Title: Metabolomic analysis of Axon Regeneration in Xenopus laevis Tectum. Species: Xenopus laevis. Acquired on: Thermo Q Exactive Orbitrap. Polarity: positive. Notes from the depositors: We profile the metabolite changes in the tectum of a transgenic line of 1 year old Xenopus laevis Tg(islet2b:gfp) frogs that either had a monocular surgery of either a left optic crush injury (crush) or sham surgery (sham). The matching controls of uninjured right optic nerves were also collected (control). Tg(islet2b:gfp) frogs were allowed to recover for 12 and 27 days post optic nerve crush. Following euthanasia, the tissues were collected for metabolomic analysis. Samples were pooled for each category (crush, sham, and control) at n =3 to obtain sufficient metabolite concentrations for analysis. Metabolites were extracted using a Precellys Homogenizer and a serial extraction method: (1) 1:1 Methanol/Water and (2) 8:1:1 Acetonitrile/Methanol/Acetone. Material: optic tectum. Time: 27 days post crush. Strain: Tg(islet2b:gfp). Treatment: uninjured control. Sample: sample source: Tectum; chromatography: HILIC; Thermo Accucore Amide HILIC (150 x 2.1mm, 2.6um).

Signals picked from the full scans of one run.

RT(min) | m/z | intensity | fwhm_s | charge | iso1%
1.23 | 308.2421 | 3.8e5 | 4 | - | -
1.23 | 242.2834 | 3.7e5 | 4 | 1 | 21
1.23 | 372.2579 | 3.6e5 | 4 | - | -
1.23 | 353.1847 | 3.6e5 | 4 | - | -
1.23 | 493.3121 | 3.6e5 | 3 | 1 | 27
1.23 | 87.0920 | 3.6e5 | 4 | - | -
1.23 | 141.1383 | 3.4e5 | 4 | - | -
1.23 | 587.2730 | 3.3e5 | 3 | - | -
1.23 | 240.1798 | 3.3e5 | 4 | - | -
1.23 | 331.2080 | 3.2e5 | 4 | 1 | 26
1.23 | 481.2604 | 3.2e5 | 4 | - | -
1.23 | 527.2732 | 3.2e5 | 3 | 1 | 39
1.23 | 313.3202 | 3.1e5 | 4 | - | -
1.23 | 366.2911 | 2.9e5 | 4 | 1 | 22
1.23 | 312.2887 | 2.9e5 | 3 | - | -
1.23 | 786.4743 | 2.9e5 | 4 | - | -
1.23 | 472.3618 | 2.8e5 | 4 | - | -
1.23 | 581.3641 | 2.7e5 | 4 | - | -
1.23 | 368.4239 | 2.7e5 | 4 | 1 | 33
1.23 | 752.5134 | 2.5e5 | 4 | 1 | 36
1.23 | 195.1221 | 2.4e5 | 4 | - | -
1.23 | 564.3575 | 2.4e5 | 4 | - | -
1.23 | 625.3900 | 2.4e5 | 3 | - | -
1.23 | 212.1486 | 2.3e5 | 4 | - | -
1.23 | 615.3250 | 2.3e5 | 4 | 1 | 31
1.23 | 299.3049 | 2.3e5 | 3 | - | -
1.23 | 114.1277 | 2.2e5 | 4 | - | -
1.23 | 115.1229 | 2.2e5 | 4 | - | -
1.23 | 326.2526 | 2.2e5 | 4 | - | -
1.23 | 506.3228 | 2.2e5 | 4 | - | -
1.23 | 97.0763 | 2.1e5 | 4 | - | -
1.23 | 101.1075 | 2.0e5 | 3 | - | -
1.23 | 416.2841 | 2.0e5 | 4 | - | -
1.23 | 239.1481 | 2.0e5 | 4 | - | -
1.23 | 525.2867 | 2.0e5 | 4 | - | -
1.23 | 258.2783 | 2.0e5 | 13 | - | -
1.23 | 283.1741 | 2.0e5 | 6 | - | -
1.23 | 250.2005 | 1.9e5 | 13 | - | -
1.23 | 132.0030 | 1.9e5 | 3 | - | -
1.23 | 675.3252 | 1.9e5 | 3 | 1 | 44
1.23 | 796.5388 | 1.8e5 | 4 | - | -
1.23 | 571.2989 | 1.8e5 | 4 | 1 | 17
1.23 | 81.9883 | 1.8e5 | 5 | - | -
1.23 | 371.0911 | 1.8e5 | 5 | - | -
1.23 | 434.2655 | 1.7e5 | 4 | - | -
1.23 | 330.3145 | 1.7e5 | 5 | - | -
1.44 | 388.2528 | 2.0e6 | 4 | - | -
1.44 | 344.2268 | 2.0e6 | 4 | 1 | 18
1.44 | 233.2006 | 1.8e6 | 3 | 1 | 15
1.44 | 263.0881 | 1.7e6 | 3 | 1 | 17
1.44 | 305.1561 | 1.7e6 | 3 | 1 | 13
1.44 | 125.1072 | 1.7e6 | 3 | - | -
1.44 | 324.1502 | 1.7e6 | 3 | 1 | 18
1.44 | 300.2008 | 1.6e6 | 4 | - | -
1.44 | 217.1041 | 1.6e6 | 3 | 1 | 10
1.44 | 532.3828 | 1.5e6 | 4 | 1 | 31
1.44 | 576.4089 | 1.5e6 | 5 | - | -
1.44 | 273.1664 | 1.5e6 | 3 | 1 | 16
1.44 | 610.3699 | 1.4e6 | 4 | - | -
1.44 | 353.1442 | 1.4e6 | 4 | 1 | 22
1.44 | 346.3093 | 1.4e6 | 3 | 1 | 23
1.44 | 261.1301 | 1.4e6 | 3 | 1 | 10
1.44 | 203.1750 | 1.3e6 | 3 | 1 | 13
1.44 | 126.1276 | 1.3e6 | 3 | 1 | 9
1.44 | 118.1226 | 1.3e6 | 3 | - | -
1.44 | 620.4351 | 1.3e6 | 4 | - | -
1.44 | 111.0917 | 1.3e6 | 4 | - | -
1.44 | 488.3567 | 1.2e6 | 4 | - | -
1.44 | 522.3177 | 1.1e6 | 4 | 1 | 26
1.44 | 132.1017 | 1.1e6 | 3 | - | -
1.44 | 228.2680 | 1.0e6 | 3 | 1 | 13
1.44 | 118.0862 | 1.0e6 | 3 | - | -
1.44 | 328.2319 | 9.9e5 | 3 | 1 | 14
1.44 | 116.1070 | 9.8e5 | 3 | - | -
1.44 | 296.2939 | 9.2e5 | 3 | - | -
1.44 | 318.2782 | 8.7e5 | 3 | 1 | 28
1.44 | 349.1822 | 8.7e5 | 3 | 1 | 22
1.44 | 365.1562 | 8.1e5 | 4 | 1 | 16
1.44 | 337.1453 | 8.1e5 | 3 | 1 | 18
1.44 | 326.3771 | 7.8e5 | 3 | 1 | 27
1.44 | 476.3052 | 7.7e5 | 4 | - | -
1.44 | 69.0453 | 7.6e5 | 4 | - | -
1.44 | 409.1822 | 7.6e5 | 3 | 1 | 14
1.44 | 312.2887 | 7.5e5 | 3 | 1 | 12
1.44 | 141.1383 | 7.3e5 | 3 | - | -
1.44 | 342.3356 | 7.3e5 | 3 | 1 | 24
1.44 | 597.3381 | 7.2e5 | 3 | 1 | 37
1.44 | 664.4612 | 7.1e5 | 4 | - | -
1.44 | 130.1588 | 6.9e5 | 4 | - | -
1.44 | 314.3044 | 6.9e5 | 3 | - | -
1.44 | 553.3120 | 6.5e5 | 3 | 1 | 36
1.44 | 587.2730 | 6.5e5 | 3 | 1 | 28
1.44 | 631.2992 | 6.4e5 | 3 | 1 | 33
1.44 | 277.1132 | 6.3e5 | 3 | - | -
1.44 | 144.9818 | 6.3e5 | 3 | - | -
1.44 | 196.2055 | 6.2e5 | 4 | - | -
1.44 | 308.2422 | 6.2e5 | 4 | - | -
1.44 | 132.0030 | 6.1e5 | 4 | - | -
1.44 | 321.1300 | 6.1e5 | 3 | 1 | 18
1.44 | 313.1975 | 5.9e5 | 3 | - | -
1.44 | 444.3306 | 5.8e5 | 5 | - | -
1.44 | 270.2783 | 5.7e5 | 3 | - | -
1.44 | 493.3120 | 5.6e5 | 4 | 1 | 33
1.44 | 372.2581 | 5.5e5 | 3 | 1 | 13
1.44 | 393.2082 | 5.5e5 | 3 | - | -
1.44 | 641.3642 | 5.5e5 | 3 | 1 | 35
1.44 | 472.3618 | 5.4e5 | 3 | 1 | 28
1.44 | 453.2082 | 5.3e5 | 3 | - | -
1.44 | 368.4240 | 5.3e5 | 3 | 1 | 24
1.44 | 95.0607 | 5.2e5 | 4 | - | -
1.44 | 478.2915 | 5.2e5 | 4 | 1 | 30
1.44 | 153.1383 | 5.1e5 | 3 | - | -
1.44 | 348.3250 | 5.0e5 | 3 | - | -
1.44 | 313.3202 | 5.0e5 | 3 | 1 | 19
1.44 | 182.1899 | 5.0e5 | 5 | - | -
1.44 | 242.2835 | 4.9e5 | 3 | - | -
1.44 | 81.0452 | 4.9e5 | 4 | - | -
1.44 | 285.3273 | 4.9e5 | 4 | 1 | 23
1.44 | 277.1041 | 4.7e5 | 4 | - | -
1.44 | 119.1179 | 4.7e5 | 4 | - | -
1.44 | 155.1441 | 4.6e5 | 4 | - | -
1.44 | 449.2859 | 4.5e5 | 3 | - | -
1.44 | 568.3406 | 4.4e5 | 5 | 1 | 30
1.44 | 338.2598 | 4.3e5 | 4 | - | -
1.44 | 520.3312 | 4.3e5 | 4 | - | -
1.44 | 537.3381 | 4.3e5 | 3 | 1 | 25
1.44 | 543.2469 | 4.3e5 | 3 | - | -
1.44 | 742.4479 | 4.2e5 | 4 | 1 | 37
1.44 | 331.2080 | 4.2e5 | 4 | - | -
1.44 | 509.2861 | 4.1e5 | 4 | - | -
1.44 | 366.2910 | 4.1e5 | 4 | 1 | 26
1.44 | 336.2734 | 4.0e5 | 3 | - | -
1.44 | 158.1536 | 3.9e5 | 4 | - | -
1.44 | 330.3145 | 3.9e5 | 3 | - | -
1.44 | 483.2470 | 3.8e5 | 3 | - | -
1.44 | 302.2834 | 3.8e5 | 4 | - | -
1.44 | 506.3229 | 3.7e5 | 4 | - | -
1.44 | 656.3923 | 3.7e5 | 4 | 1 | 31
1.44 | 655.3992 | 3.6e5 | 5 | - | -
1.44 | 91.0544 | 3.6e5 | 3 | - | -
1.44 | 685.3905 | 3.5e5 | 4 | 1 | 35
1.44 | 497.2344 | 3.5e5 | 4 | - | -
1.44 | 270.3146 | 3.5e5 | 3 | - | -
1.44 | 516.3880 | 3.4e5 | 3 | 1 | 27
1.44 | 251.1846 | 3.4e5 | 4 | - | -
1.44 | 416.2842 | 3.3e5 | 5 | - | -
1.44 | 186.1848 | 3.2e5 | 4 | - | -
1.44 | 233.0779 | 3.2e5 | 4 | - | -
1.44 | 719.3513 | 3.1e5 | 4 | - | -
1.44 | 786.4744 | 3.1e5 | 4 | 1 | 42
1.44 | 285.2893 | 3.1e5 | 4 | - | -
1.44 | 121.9743 | 3.1e5 | 4 | - | -
1.44 | 258.2784 | 3.1e5 | 4 | - | -
1.44 | 239.1482 | 3.1e5 | 3 | - | -
1.44 | 340.3200 | 3.0e5 | 3 | - | -
1.44 | 371.0911 | 3.0e5 | 3 | 1 | 27
1.44 | 374.3406 | 2.9e5 | 4 | - | -
1.44 | 280.2992 | 2.9e5 | 4 | - | -
1.44 | 129.1385 | 2.9e5 | 4 | - | -
1.44 | 462.2966 | 2.9e5 | 4 | - | -
1.44 | 571.2992 | 2.9e5 | 4 | 1 | 32
1.44 | 312.3615 | 2.8e5 | 4 | 1 | 31
1.44 | 254.2835 | 2.8e5 | 4 | - | -
1.44 | 428.3359 | 2.8e5 | 4 | - | -
1.44 | 400.3044 | 2.8e5 | 3 | - | -
1.44 | 700.4185 | 2.7e5 | 5 | - | -
1.44 | 160.1329 | 2.7e5 | 3 | - | -
1.44 | 172.1691 | 2.7e5 | 4 | - | -
1.44 | 228.2316 | 2.7e5 | 4 | - | -
1.44 | 127.1228 | 2.7e5 | 4 | - | -
1.44 | 114.1277 | 2.7e5 | 4 | - | -
1.44 | 434.2656 | 2.6e5 | 4 | - | -
1.44 | 268.2109 | 2.6e5 | 4 | - | -
1.44 | 581.3643 | 2.6e5 | 4 | - | -
1.44 | 763.3775 | 2.6e5 | 4 | - | -
1.44 | 550.3489 | 2.5e5 | 5 | - | -
1.44 | 465.2600 | 2.4e5 | 4 | - | -
1.44 | 144.1380 | 2.4e5 | 4 | - | -
1.44 | 387.0860 | 2.4e5 | 4 | - | -
1.44 | 368.3511 | 2.3e5 | 4 | - | -
1.44 | 560.4141 | 2.3e5 | 4 | - | -
1.44 | 280.1900 | 2.3e5 | 4 | - | -
1.44 | 222.1695 | 2.2e5 | 4 | - | -
1.44 | 541.2605 | 2.2e5 | 4 | - | -
1.44 | 90.9769 | 2.2e5 | 4 | - | -
1.44 | 729.4167 | 2.1e5 | 4 | - | -
1.44 | 677.3218 | 2.0e5 | 4 | - | -
1.44 | 155.1539 | 2.0e5 | 4 | - | -
1.44 | 594.3753 | 1.9e5 | 4 | - | -
1.44 | 101.1076 | 1.9e5 | 5 | - | -
1.44 | 615.3252 | 1.9e5 | 5 | - | -
1.44 | 356.3149 | 1.9e5 | 4 | - | -
1.44 | 128.1432 | 1.9e5 | 4 | - | -
1.44 | 425.2858 | 1.9e5 | 5 | - | -
1.44 | 294.2786 | 1.8e5 | 5 | - | -
1.44 | 183.1488 | 1.8e5 | 5 | - | -
1.44 | 200.2003 | 1.8e5 | 4 | - | -
1.44 | 659.3513 | 1.8e5 | 5 | - | -
1.44 | 405.0521 | 1.7e5 | 4 | - | -
1.46 | 240.1799 | 6.1e5 | 4 | - | -
